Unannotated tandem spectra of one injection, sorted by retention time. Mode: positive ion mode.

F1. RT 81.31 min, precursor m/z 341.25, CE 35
<pre>
307.16 6.7
325.18 100.0
</pre>

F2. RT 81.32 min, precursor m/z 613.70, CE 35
<pre>
237.36 21.7
365.28 21.6
429.38 24.4
448.50 28.6
513.47 31.3
525.12 35.7
539.30 28.9
553.51 71.5
556.37 33.7
566.88 23.6
569.35 48.8
581.41 22.2
595.31 100.0
596.23 22.6
</pre>

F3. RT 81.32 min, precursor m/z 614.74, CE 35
<pre>
393.38 48.0
399.42 24.7
434.32 44.5
451.27 19.1
477.41 20.7
533.14 22.8
554.13 27.9
561.17 18.2
572.93 36.7
578.76 38.3
583.08 25.1
596.16 100.0
597.36 36.1
598.32 34.7
</pre>

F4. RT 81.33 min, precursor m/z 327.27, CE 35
<pre>
128.95 4.4
143.04 3.4
214.05 3.9
228.17 3.1
249.11 3.9
250.21 8.7
282.21 5.8
292.00 3.3
300.13 4.3
310.24 100.0
311.18 4.1
</pre>

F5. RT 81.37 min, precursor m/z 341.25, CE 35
<pre>
307.20 6.7
325.15 100.0
</pre>

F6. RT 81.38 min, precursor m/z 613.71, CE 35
<pre>
177.03 14.8
292.52 16.5
306.37 23.6
311.13 24.8
424.28 15.2
430.41 24.8
451.32 16.4
479.19 26.6
547.02 43.8
564.15 15.6
572.04 15.2
581.32 18.8
595.24 100.0
598.00 38.3
</pre>

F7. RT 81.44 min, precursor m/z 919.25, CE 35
<pre>
287.07 100.0
</pre>

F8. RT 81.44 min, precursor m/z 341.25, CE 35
<pre>
307.26 8.4
325.20 100.0
326.11 3.7
</pre>

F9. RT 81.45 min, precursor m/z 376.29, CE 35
<pre>
195.01 11.2
259.07 11.5
302.96 9.8
305.27 15.6
313.02 14.1
317.18 9.4
327.58 14.2
330.32 9.2
332.21 16.7
341.13 43.6
344.52 13.5
348.19 8.3
358.40 100.0
359.24 31.0
</pre>

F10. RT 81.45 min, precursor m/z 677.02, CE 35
<pre>
404.29 39.5
515.51 100.0
518.33 51.9
545.26 37.3
567.43 29.7
591.12 40.4
617.40 44.0
628.60 46.7
629.76 31.9
632.29 78.8
640.25 29.5
641.22 66.9
658.03 66.2
659.12 67.4
</pre>

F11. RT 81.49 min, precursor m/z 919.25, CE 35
<pre>
287.03 100.0
</pre>

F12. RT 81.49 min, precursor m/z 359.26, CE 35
<pre>
251.13 7.3
265.27 4.2
323.32 5.4
341.22 100.0
</pre>

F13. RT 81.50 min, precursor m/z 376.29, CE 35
<pre>
176.02 8.1
240.00 12.3
286.12 10.1
288.08 15.5
302.19 10.1
319.15 12.3
327.23 13.1
330.31 21.9
332.64 11.0
334.37 16.3
340.57 13.9
341.33 60.0
358.24 100.0
359.16 55.6
</pre>

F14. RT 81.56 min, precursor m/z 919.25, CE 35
<pre>
287.04 100.0
</pre>

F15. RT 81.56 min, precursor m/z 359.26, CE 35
<pre>
247.24 6.8
251.23 16.6
265.21 8.3
297.23 3.3
323.27 4.0
330.98 3.0
340.57 7.7
341.23 100.0
349.67 4.4
</pre>

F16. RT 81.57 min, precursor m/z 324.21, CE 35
<pre>
211.99 3.6
268.13 100.0
</pre>

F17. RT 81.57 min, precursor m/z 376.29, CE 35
<pre>
248.10 9.7
290.63 13.9
296.13 8.6
319.39 10.9
320.54 10.2
327.08 13.5
334.40 17.2
335.10 11.5
340.14 24.6
341.16 87.8
358.13 100.0
359.00 73.1
360.24 8.6
367.36 10.9
</pre>

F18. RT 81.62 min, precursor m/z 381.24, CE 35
<pre>
308.50 5.2
349.23 4.2
363.21 100.0
372.12 4.0
</pre>

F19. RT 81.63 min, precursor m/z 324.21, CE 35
<pre>
212.04 3.4
268.10 100.0
</pre>

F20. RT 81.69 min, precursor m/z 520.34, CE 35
<pre>
183.97 100.0
502.37 63.5
</pre>

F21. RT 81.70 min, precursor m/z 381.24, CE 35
<pre>
308.30 3.7
323.21 3.6
335.53 3.5
345.20 3.0
349.38 3.2
363.22 100.0
</pre>

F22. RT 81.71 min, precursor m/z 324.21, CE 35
<pre>
211.99 3.5
268.11 100.0
</pre>

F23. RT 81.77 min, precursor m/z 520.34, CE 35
<pre>
183.95 100.0
502.36 57.9
</pre>

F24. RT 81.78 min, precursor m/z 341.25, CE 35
<pre>
284.13 3.3
307.24 7.9
325.24 100.0
</pre>

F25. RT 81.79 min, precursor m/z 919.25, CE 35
<pre>
287.07 100.0
288.12 30.0
</pre>

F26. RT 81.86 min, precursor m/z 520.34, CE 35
<pre>
183.98 100.0
184.99 46.7
186.01 23.7
504.33 87.6
</pre>

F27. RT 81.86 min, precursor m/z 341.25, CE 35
<pre>
307.24 8.0
325.21 100.0
</pre>

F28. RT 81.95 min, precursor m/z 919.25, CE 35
<pre>
287.12 100.0
</pre>

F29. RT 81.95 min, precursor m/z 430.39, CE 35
<pre>
311.28 100.0
</pre>

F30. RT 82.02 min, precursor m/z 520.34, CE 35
<pre>
183.99 99.7
185.01 38.6
186.06 27.0
502.36 4.0
504.33 100.0
</pre>

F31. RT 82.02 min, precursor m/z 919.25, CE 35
<pre>
287.06 100.0
</pre>

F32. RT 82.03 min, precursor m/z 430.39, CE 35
<pre>
311.29 100.0
</pre>

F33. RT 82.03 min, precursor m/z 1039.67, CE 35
<pre>
502.42 37.6
520.32 100.0
534.46 6.5
703.30 11.0
972.45 3.4
</pre>

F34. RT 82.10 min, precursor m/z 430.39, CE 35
<pre>
311.28 100.0
</pre>

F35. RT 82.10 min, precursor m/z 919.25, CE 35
<pre>
287.10 100.0
624.93 3.2
</pre>

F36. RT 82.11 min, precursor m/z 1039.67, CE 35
<pre>
385.47 4.6
502.46 38.4
520.30 100.0
534.40 8.8
703.36 25.1
866.24 3.5
951.76 3.9
979.98 5.8
</pre>

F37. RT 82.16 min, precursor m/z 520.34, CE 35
<pre>
183.93 100.0
502.35 55.6
</pre>

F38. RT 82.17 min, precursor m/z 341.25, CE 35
<pre>
307.19 8.2
325.22 100.0
</pre>

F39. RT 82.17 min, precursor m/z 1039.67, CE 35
<pre>
502.33 35.5
520.25 100.0
531.24 3.3
533.05 4.7
534.46 4.2
703.32 6.6
772.30 4.3
</pre>

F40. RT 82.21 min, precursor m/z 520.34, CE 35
<pre>
183.99 100.0
502.31 54.7
</pre>

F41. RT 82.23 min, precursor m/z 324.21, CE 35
<pre>
268.21 100.0
</pre>

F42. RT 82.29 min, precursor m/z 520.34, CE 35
<pre>
183.94 100.0
502.36 56.0
</pre>

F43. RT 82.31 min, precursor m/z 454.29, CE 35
<pre>
313.21 100.0
408.05 3.7
436.19 6.6
</pre>

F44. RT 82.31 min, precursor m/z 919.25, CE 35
<pre>
287.00 100.0
288.13 22.5
</pre>

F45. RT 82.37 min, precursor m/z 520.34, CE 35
<pre>
183.95 100.0
185.03 24.4
503.36 77.3
</pre>

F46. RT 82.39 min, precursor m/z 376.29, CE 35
<pre>
150.96 11.0
226.23 100.0
286.88 13.1
313.12 11.9
318.89 12.0
327.13 26.3
331.33 18.2
340.73 31.6
341.38 66.0
354.96 12.7
357.44 12.9
358.30 49.9
359.36 25.6
376.58 16.2
</pre>

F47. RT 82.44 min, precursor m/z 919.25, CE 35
<pre>
287.02 100.0
</pre>

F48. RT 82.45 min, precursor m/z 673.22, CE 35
<pre>
207.25 25.3
311.20 29.7
348.82 55.4
391.31 25.5
411.22 32.8
438.12 25.0
467.33 61.6
503.04 28.7
541.42 44.8
558.61 41.5
620.49 33.2
641.46 32.9
654.76 27.1
655.37 100.0
</pre>

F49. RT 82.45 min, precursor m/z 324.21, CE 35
<pre>
268.12 100.0
</pre>

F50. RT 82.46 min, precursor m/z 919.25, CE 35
<pre>
287.02 100.0
288.07 19.7
</pre>

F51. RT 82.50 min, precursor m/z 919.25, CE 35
<pre>
286.98 100.0
</pre>

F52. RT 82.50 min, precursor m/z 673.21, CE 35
<pre>
293.08 35.2
366.36 29.0
369.39 34.2
419.17 40.6
427.16 38.9
431.49 31.0
437.24 34.3
523.38 26.5
539.10 42.2
553.52 39.7
565.57 37.8
640.90 40.3
654.14 31.3
655.34 100.0
</pre>

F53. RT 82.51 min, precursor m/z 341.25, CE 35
<pre>
307.32 6.3
325.17 100.0
</pre>

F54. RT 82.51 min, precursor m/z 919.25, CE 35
<pre>
287.05 100.0
288.05 25.6
</pre>

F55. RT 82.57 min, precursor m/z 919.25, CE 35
<pre>
287.04 100.0
</pre>

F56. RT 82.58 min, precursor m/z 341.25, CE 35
<pre>
247.28 3.2
307.24 7.1
325.20 100.0
</pre>

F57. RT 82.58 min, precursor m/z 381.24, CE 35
<pre>
291.14 3.1
345.14 3.9
363.20 100.0
</pre>

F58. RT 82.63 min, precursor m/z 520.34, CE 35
<pre>
184.00 100.0
502.37 58.7
</pre>

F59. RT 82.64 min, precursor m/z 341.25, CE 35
<pre>
307.19 6.1
325.23 100.0
</pre>

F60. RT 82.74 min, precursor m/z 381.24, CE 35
<pre>
297.12 3.0
308.16 4.8
321.23 3.3
323.10 3.3
345.14 3.3
363.23 100.0
364.28 3.5
</pre>

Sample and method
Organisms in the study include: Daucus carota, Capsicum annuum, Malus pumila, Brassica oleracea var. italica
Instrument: LTQ-FT (Thermo Fisher Scientific)
Sample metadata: tissue: root; organism: Daucus carota; isolate: KDRI2022_SE62_KP004
Project: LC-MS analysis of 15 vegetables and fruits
